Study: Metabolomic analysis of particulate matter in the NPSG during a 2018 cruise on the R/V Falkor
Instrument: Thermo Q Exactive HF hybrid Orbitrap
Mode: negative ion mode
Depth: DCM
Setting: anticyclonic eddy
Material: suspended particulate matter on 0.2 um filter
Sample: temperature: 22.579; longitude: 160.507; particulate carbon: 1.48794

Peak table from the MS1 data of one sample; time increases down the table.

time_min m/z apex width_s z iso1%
17.50 129.091 1.3e5 22 - -
17.50 60.978 1.3e5 6 - -
17.53 125.899 1.2e5 7 - -
17.53 80.011 9.5e4 10 - -
17.53 87.019 6.4e4 5 - -
17.55 60.870 5.2e5 10 - -
17.55 128.034 9.2e4 24 - -
17.57 174.940 8.3e4 7 - -
17.58 165.078 1.2e5 7 - -
17.61 227.328 1.6e5 12 - -
17.61 116.933 1.4e5 31 - -
17.61 171.138 1.2e5 21 - -
17.63 249.970 1.1e5 21 - -
17.64 213.149 9.4e4 23 - -
17.66 216.089 1.5e5 51 - -
17.66 176.046 1.2e5 18 - -
17.66 166.054 7.2e4 8 - -
17.66 198.956 6.5e4 6 - -
17.67 60.967 5.3e5 7 - -
17.69 61.036 2.3e5 93 - -
17.71 146.035 2.0e5 62 - -
17.71 164.046 1.8e5 16 - -
17.71 138.030 1.6e5 10 - -
17.71 84.008 1.2e5 20 - -
17.71 72.008 8.8e4 8 - -
17.74 97.040 3.3e5 8 - -
17.74 139.050 2.5e5 26 - -
17.74 201.077 2.4e5 20 - -
17.74 89.013 2.0e5 16 - -
17.74 123.019 1.8e5 12 - -
17.74 117.018 1.4e5 40 - -
17.74 193.073 1.4e5 12 - -
17.74 184.062 1.4e5 9 - -
17.74 178.062 1.2e5 12 - -
17.74 225.089 1.2e5 10 - -
17.74 204.089 1.2e5 12 - -
17.74 110.024 1.1e5 12 - -
17.74 135.067 1.1e5 12 - -
17.74 147.029 8.3e4 10 - -
17.74 243.100 7.8e4 7 - -
17.75 256.947 1.3e5 20 - -
17.78 213.089 1.6e5 8 - -
17.78 210.078 1.1e5 11 - -
17.78 228.089 1.1e5 21 - -
17.78 273.098 8.3e4 7 - -
17.80 272.925 1.3e5 7 - -
17.80 280.906 9.7e4 9 - -
17.80 213.149 8.7e4 14 - -
17.80 137.940 7.2e4 4 - -
17.81 60.967 4.3e5 10 - -
17.81 174.067 1.3e5 15 - -
17.81 108.039 1.1e5 19 - -
17.85 61.027 2.4e5 30 - -
17.85 60.974 1.5e5 18 - -
17.85 89.023 1.2e5 11 - -
17.86 133.984 2.4e5 72 - -
17.86 61.009 1.4e5 50 - -
17.86 127.039 1.4e5 65 - -
17.86 84.008 1.4e5 7 - -
17.88 66.009 5.9e5 5 - -
17.88 128.034 1.2e5 12 - -
17.88 192.972 9.6e4 21 - -
17.89 60.957 2.3e5 25 - -
17.89 102.988 1.2e5 15 - -
17.89 164.082 1.1e5 27 - -
17.89 219.088 8.6e4 7 - -
17.91 120.019 1.3e5 7 - -
17.91 61.037 1.1e5 12 - -
17.92 166.054 1.4e5 13 - -
17.92 232.924 8.8e4 7 - -
17.94 60.870 5.8e5 11 - -
17.94 96.976 6.5e4 7 - -
17.95 95.979 1.1e5 22 - -
17.97 227.325 2.0e5 37 - -
17.98 61.002 5.5e5 9 - -
17.98 213.073 8.7e4 7 - -
18.00 108.056 1.3e5 25 - -
18.02 66.009 5.5e5 5 - -
18.02 94.004 1.9e5 6 - -
18.02 84.008 1.7e5 7 - -
18.02 259.119 1.3e5 23 - -
18.02 249.970 9.9e4 8 - -
18.02 147.029 8.9e4 9 - -
18.05 265.910 9.4e4 8 - -
18.06 227.329 1.8e5 7 - -
18.09 60.974 1.4e5 28 - -
18.09 129.018 1.2e5 23 - -
18.09 85.028 1.1e5 22 - -
18.09 191.975 1.0e5 7 - -
18.09 184.062 1.0e5 7 - -
18.09 289.130 9.8e4 18 - -
18.12 61.010 1.8e5 6 - -
18.12 256.947 1.6e5 32 - -
18.16 61.027 2.5e5 25 - -
18.16 60.975 1.9e5 7 - -
18.16 60.974 1.7e5 19 - -
18.16 61.004 1.3e5 6 - -
18.16 100.003 1.2e5 7 - -
18.16 146.054 8.7e4 14 - -
18.17 148.961 4.0e5 205 - -
18.17 87.019 1.1e5 8 - -
18.19 219.175 3.9e5 167 - -
18.19 60.967 3.8e5 8 - -
18.19 84.008 1.4e5 5 - -
18.19 141.030 9.4e4 7 - -
18.20 107.024 5.9e5 7 - -
18.20 108.019 5.1e5 7 - -
18.20 121.040 4.0e5 7 - -
18.20 97.040 4.0e5 7 - -
18.20 177.077 3.1e5 6 - -
18.20 144.056 2.9e5 7 - -
18.20 173.082 2.6e5 11 - -
18.20 138.030 2.1e5 10 - -
18.20 116.024 1.9e5 9 - -
18.20 201.077 1.9e5 8 - -
18.20 174.067 1.6e5 12 - -
18.20 123.019 1.6e5 7 - -
18.20 134.071 1.6e5 24 - -
18.20 185.082 1.5e5 51 - -
18.20 154.061 1.5e5 13 - -
18.20 120.019 1.3e5 8 - -
18.20 133.059 1.3e5 13 - -
18.20 76.987 1.2e5 15 - -
18.20 210.078 1.2e5 7 - -
18.20 98.035 1.1e5 7 - -
18.20 245.914 1.1e5 8 - -
18.20 110.024 1.1e5 19 - -
18.20 128.034 7.5e4 9 - -
18.20 203.057 7.1e4 7 - -
18.22 63.999 1.1e5 5 - -
18.23 112.039 1.4e5 17 - -
18.23 179.057 1.3e5 8 - -
18.23 228.089 1.1e5 19 - -
18.23 180.077 9.6e4 7 - -
18.25 348.870 1.6e5 24 - -
18.26 61.003 1.6e5 7 - -
18.26 95.979 1.3e5 8 - -
18.26 346.872 1.1e5 7 - -
18.28 198.956 1.1e5 7 - -
18.28 96.976 7.9e4 13 - -
18.30 140.965 3.2e5 189 - -
18.30 60.974 1.9e5 8 - -
18.30 96.911 1.0e5 9 - -
18.31 227.329 1.9e5 13 - -
18.31 192.972 1.0e5 25 - -
18.34 129.018 1.1e5 16 - -
18.36 189.078 3.9e5 4 - -
18.36 61.027 2.6e5 32 - -
18.36 60.979 1.3e5 11 - -
18.36 203.093 1.2e5 49 - -
18.36 265.910 1.0e5 7 - -
18.36 169.051 8.6e4 9 - -
18.37 72.992 9.3e4 5 - -
18.39 213.149 9.8e4 8 - -
18.41 246.930 1.0e5 8 - -
18.41 137.046 7.4e4 7 - -
18.42 125.035 4.2e5 5 - -
18.42 139.050 2.1e5 23 - -
18.42 193.073 1.3e5 33 - -
18.42 72.008 1.0e5 7 - -
18.44 150.066 5.3e5 18 - -
18.44 108.019 5.1e5 5 - -
18.44 162.066 4.3e5 4 - -
18.44 138.066 4.1e5 6 - -
18.44 97.040 4.1e5 14 - -
18.44 111.019 4.0e5 4 - -
18.44 111.055 4.0e5 5 - -
18.44 161.046 3.4e5 4 - -
18.44 137.035 3.4e5 15 - -
18.44 149.046 3.2e5 15 - -
18.44 152.046 2.9e5 22 - -
18.44 166.061 2.8e5 14 - -
18.44 140.046 2.4e5 23 - -
18.44 123.019 2.3e5 14 - -
18.44 84.019 2.3e5 8 - -
18.44 127.050 2.1e5 8 - -
18.44 96.056 2.0e5 80 - -
18.44 108.056 1.7e5 12 - -
18.44 147.030 1.1e5 18 - -
18.47 190.974 2.7e5 194 - -
18.47 172.976 2.4e5 147 - -
18.47 61.036 1.8e5 8 - -
18.47 191.093 1.4e5 18 - -
18.47 280.906 1.3e5 43 - -
18.47 199.062 8.2e4 6 - -
18.48 232.924 1.0e5 10 - -
18.50 121.040 4.0e5 9 - -
18.50 98.035 1.6e5 12 - -
18.50 119.060 1.3e5 12 - -
18.50 174.078 8.0e4 5 - -
18.50 239.106 6.5e4 9 - -
18.51 289.130 9.1e4 16 - -
18.53 198.956 1.0e5 11 - -
18.53 157.015 9.5e4 7 - -
18.55 206.952 1.7e5 42 - -
18.56 123.901 2.6e5 148 - -
18.59 102.988 1.5e5 48 - -
18.61 160.062 1.4e5 14 - -
18.61 98.035 1.3e5 9 - -
18.61 117.018 9.6e4 16 - -
